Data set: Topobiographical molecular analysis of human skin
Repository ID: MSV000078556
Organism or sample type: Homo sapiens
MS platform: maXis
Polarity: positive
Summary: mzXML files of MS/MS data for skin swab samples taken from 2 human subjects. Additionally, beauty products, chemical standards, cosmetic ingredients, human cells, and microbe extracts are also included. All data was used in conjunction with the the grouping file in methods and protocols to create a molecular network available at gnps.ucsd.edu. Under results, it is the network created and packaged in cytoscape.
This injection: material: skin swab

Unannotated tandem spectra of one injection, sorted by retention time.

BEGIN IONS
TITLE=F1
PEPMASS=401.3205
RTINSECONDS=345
399.3614 13
387.3218 5
384.2940 17
383.2915 14
371.2232 6
333.1971 6
297.3001 31
296.2953 100
275.2032 5
209.1168 7
187.9135 5
159.0746 19
140.1452 5
138.1353 6
133.0837 5
129.0934 5
113.0718 5
95.0922 5
END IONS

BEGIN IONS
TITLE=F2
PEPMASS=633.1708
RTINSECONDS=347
631.4352 22
630.9442 38
623.9135 8
598.3619 7
593.1210 7
525.4044 7
468.1017 8
398.3076 7
394.2154 8
365.1308 10
350.0686 19
349.0575 53
308.0966 10
307.0935 100
305.2098 7
248.1439 9
242.0929 8
239.1507 7
END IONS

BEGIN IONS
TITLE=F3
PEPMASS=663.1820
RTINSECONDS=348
661.4756 7
365.1384 13
339.1097 9
338.2240 6
338.1083 14
337.1035 100
335.8625 6
335.2193 8
334.0794 5
325.7773 6
304.9109 8
257.8325 6
249.1124 6
241.0729 6
220.0696 5
210.1242 7
165.0909 5
105.0656 7
END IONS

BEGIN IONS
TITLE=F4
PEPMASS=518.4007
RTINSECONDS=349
518.3990 27
516.3972 42
516.2903 38
515.2760 39
510.3852 65
509.8849 100
484.7430 27
471.7734 27
368.7870 27
343.1524 31
331.1172 27
240.0769 29
239.0491 25
235.1032 27
231.1176 43
204.0191 26
166.1297 27
96.0893 25
END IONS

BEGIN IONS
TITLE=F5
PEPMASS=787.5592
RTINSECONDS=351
785.4778 9
703.9320 11
692.3593 8
546.9998 10
448.3049 9
408.2800 13
407.2740 11
406.2708 52
405.2718 100
404.9777 8
349.2490 8
235.1949 8
227.1306 9
169.0546 9
149.1322 8
141.0953 9
137.1022 8
134.0511 9
END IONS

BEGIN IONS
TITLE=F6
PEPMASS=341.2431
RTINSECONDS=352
341.2448 20
339.1012 7
312.2453 7
286.1261 7
228.0872 6
198.9733 7
187.0262 6
167.1487 7
164.0771 11
163.0756 100
160.0970 6
151.1029 6
149.1346 6
138.0863 8
131.0207 8
109.1041 6
106.0359 6
105.0340 42
END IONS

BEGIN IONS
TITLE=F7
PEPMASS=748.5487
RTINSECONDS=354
748.5400 100
732.5061 18
731.5111 21
714.5581 8
623.2925 8
406.2808 10
405.2726 12
385.2618 14
365.1409 12
337.0915 12
257.1147 8
229.2148 14
229.1391 8
204.0674 7
179.1204 7
164.0809 7
133.0854 16
117.0714 7
END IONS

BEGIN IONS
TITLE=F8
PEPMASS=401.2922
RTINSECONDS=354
401.2866 100
379.1948 7
368.2489 6
296.2879 10
257.7272 10
239.1075 7
223.1714 8
212.1928 7
199.0713 7
195.1357 8
167.1100 7
166.0551 6
165.0884 6
141.1661 9
130.0484 7
120.0676 7
115.0900 10
115.0559 9
END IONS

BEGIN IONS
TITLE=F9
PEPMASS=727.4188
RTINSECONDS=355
725.4340 14
724.5516 6
697.9939 6
490.7012 5
452.3421 5
433.1705 6
423.2228 5
387.2759 11
386.2701 25
385.2663 100
383.1147 7
382.1138 11
381.1094 9
221.1288 6
197.1013 5
196.0943 8
138.0886 5
123.0818 5
END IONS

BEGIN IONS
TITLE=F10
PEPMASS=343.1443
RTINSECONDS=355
327.1928 3
314.1311 3
297.3076 3
283.1641 3
252.1404 3
233.0653 3
227.1332 4
225.0884 3
165.0777 3
164.0777 15
163.0751 100
162.8101 3
123.1149 3
119.0871 4
113.0939 3
105.0327 61
104.9984 4
98.9558 3
END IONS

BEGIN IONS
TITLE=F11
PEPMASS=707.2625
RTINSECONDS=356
705.5081 8
705.3882 9
704.5027 11
569.7795 7
555.8983 12
528.7363 7
520.3489 7
366.1371 14
365.1362 100
349.2266 7
341.7250 9
313.0643 7
240.1941 7
231.0724 7
227.1752 7
227.1311 9
129.0708 7
99.0448 7
END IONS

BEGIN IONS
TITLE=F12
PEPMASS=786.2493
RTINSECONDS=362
786.2581 10
516.3076 9
463.1154 22
462.1073 100
445.1001 31
444.0932 57
424.2509 9
399.1218 12
201.0164 8
198.9988 9
197.0155 13
180.0879 8
179.0037 11
163.0734 15
160.9875 10
105.0313 22
98.1034 10
91.0550 9
END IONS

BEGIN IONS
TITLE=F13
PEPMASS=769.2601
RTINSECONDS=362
644.2648 9
497.7564 9
446.1212 13
445.1172 24
428.1055 34
427.1080 100
426.3310 14
410.3092 13
409.3045 14
399.1129 11
365.1349 11
253.1457 12
221.0356 10
179.0046 13
163.0805 16
162.0501 9
160.9889 16
105.0332 13
END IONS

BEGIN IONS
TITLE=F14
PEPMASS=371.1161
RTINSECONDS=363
371.1165 64
369.1443 8
369.1189 10
368.1473 12
361.0399 8
358.0316 6
311.0587 6
310.0952 13
309.0952 8
190.9906 8
187.1351 6
168.0033 6
164.0779 10
163.0755 100
163.0049 8
139.1069 6
106.0343 14
105.0342 78
END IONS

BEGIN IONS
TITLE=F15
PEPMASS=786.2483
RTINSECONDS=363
786.2570 11
782.0245 9
464.1054 13
463.1068 26
462.1058 82
446.1041 16
445.1006 12
444.0955 100
381.1062 10
349.1490 9
340.0661 21
322.0577 15
255.2313 10
197.0053 9
164.0760 9
149.0595 9
127.1134 11
105.0328 57
END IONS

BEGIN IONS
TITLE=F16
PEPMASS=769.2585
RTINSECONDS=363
602.3424 9
446.1149 10
445.1168 27
428.1182 14
427.1062 100
426.3377 10
377.1540 9
365.1371 9
354.6538 9
305.0747 9
305.0504 8
215.0295 12
197.0095 12
179.0008 19
163.0747 10
162.0020 9
106.0442 9
105.0334 20
END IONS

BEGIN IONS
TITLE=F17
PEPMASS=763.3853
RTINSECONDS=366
437.0883 2
436.0930 2
435.0817 3
424.2449 2
423.2398 8
422.2369 12
421.2312 100
417.0749 2
366.1383 3
365.1334 17
323.0414 3
321.1438 3
297.1120 2
221.0546 5
197.1153 2
146.9816 3
138.0979 2
105.0356 3
END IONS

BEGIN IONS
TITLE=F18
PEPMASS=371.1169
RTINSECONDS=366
371.1129 37
369.1544 6
369.1071 7
310.0974 11
309.0961 12
295.0457 10
293.0445 7
271.0319 6
270.0606 7
214.9821 6
206.9975 8
199.0040 7
165.0796 6
164.0804 15
163.0745 100
162.9825 7
105.0342 83
86.0507 6
END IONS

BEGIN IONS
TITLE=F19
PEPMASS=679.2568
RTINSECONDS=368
666.3414 3
660.2839 3
650.3239 3
631.3150 3
469.3284 3
437.2355 3
367.1438 4
366.1366 23
365.1362 100
363.1658 3
341.0860 3
338.1063 6
337.2998 3
337.2028 3
337.1043 30
179.9383 3
143.0884 4
133.0860 3
END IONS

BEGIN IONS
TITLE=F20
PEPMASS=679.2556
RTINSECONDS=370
676.4260 11
659.4257 7
645.4355 8
441.1480 7
426.3047 6
414.2170 6
413.3386 7
399.1812 8
367.1442 8
366.1358 22
365.1346 100
338.1033 9
337.1015 26
303.2680 7
287.1932 6
173.0999 7
150.0587 6
119.0872 6
END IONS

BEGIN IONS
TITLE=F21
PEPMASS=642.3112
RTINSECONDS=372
640.4802 6
503.3296 7
488.1922 7
468.2225 7
335.1266 87
333.2011 9
331.1176 7
330.1705 8
314.1437 17
313.1419 100
273.1739 7
240.0665 7
239.0695 7
205.0856 24
161.0620 7
150.0217 6
149.0240 32
91.0557 16
END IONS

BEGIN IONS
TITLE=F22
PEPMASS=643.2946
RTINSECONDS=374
607.4321 10
454.2346 9
385.2236 8
366.1387 21
365.1370 100
346.2681 9
343.2337 8
315.1151 8
305.1612 9
275.6966 9
268.1301 8
265.1545 9
221.1447 10
220.1406 12
216.1499 9
208.1061 8
160.0441 10
125.0972 8
END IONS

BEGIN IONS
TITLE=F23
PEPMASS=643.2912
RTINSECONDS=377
641.3900 7
621.0666 8
607.4286 7
577.1357 7
425.3037 8
417.3256 8
412.8214 7
366.1376 26
365.1365 100
317.2151 10
309.2839 7
230.1547 8
228.1992 8
227.2039 14
219.1418 7
215.1522 8
135.0521 7
117.0823 7
END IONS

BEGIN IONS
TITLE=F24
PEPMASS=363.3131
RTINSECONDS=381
363.3140 53
263.1950 32
255.0026 32
245.1403 32
243.0918 25
226.1965 47
214.2223 42
195.1231 100
174.9332 33
164.0785 60
163.0780 80
END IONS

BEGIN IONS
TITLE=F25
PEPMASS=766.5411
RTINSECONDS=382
766.5321 100
763.3656 8
749.5148 11
705.4777 8
699.3022 8
611.4634 8
515.2905 8
385.2877 9
379.1638 9
267.9671 8
247.2068 13
247.0737 10
191.1459 8
189.1282 9
183.1419 8
150.0658 12
136.1214 10
133.0822 13
END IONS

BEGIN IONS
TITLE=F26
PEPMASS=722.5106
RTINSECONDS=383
722.5024 100
706.4785 11
705.4794 28
694.3007 8
564.3481 9
385.2311 8
380.1573 11
379.1394 8
366.1285 8
343.2076 10
247.2068 12
237.1378 8
199.1274 10
133.0840 9
121.0652 13
119.0509 9
115.0559 8
114.0982 8
END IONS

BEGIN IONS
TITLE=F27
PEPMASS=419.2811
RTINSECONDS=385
419.2765 100
417.3004 4
417.2165 4
377.1225 6
375.2330 6
367.1509 6
352.1491 8
335.8989 7
177.1118 7
163.0759 14
155.0952 7
137.0462 7
135.1212 7
133.0844 9
129.0759 7
121.1014 5
111.0795 6
END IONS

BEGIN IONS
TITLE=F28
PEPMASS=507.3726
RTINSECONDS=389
507.3690 100
505.8610 17
505.3038 14
501.8364 21
501.3354 22
499.3562 24
498.8537 93
442.1965 18
417.2334 16
414.7538 15
383.7382 10
383.1153 10
365.7999 10
335.7634 14
221.0382 9
177.1118 12
133.0867 13
124.0830 9
END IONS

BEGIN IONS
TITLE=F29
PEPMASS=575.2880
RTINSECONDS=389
575.2817 100
573.4089 7
496.4125 6
495.3254 7
456.3404 7
455.3320 7
442.7234 6
414.3535 6
411.2374 7
310.2074 6
265.1090 8
235.0667 5
193.0833 13
193.0418 7
149.0578 9
141.9278 7
131.0867 5
113.0601 5
END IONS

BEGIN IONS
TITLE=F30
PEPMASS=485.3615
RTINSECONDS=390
483.8546 23
482.4062 33
480.3219 18
479.8275 39
479.3179 60
478.3486 18
477.8474 44
477.3421 100
476.8403 95
465.3795 22
395.2216 24
393.2498 17
384.7346 20
316.2171 23
283.1867 33
243.1550 21
177.1099 24
133.0868 38
END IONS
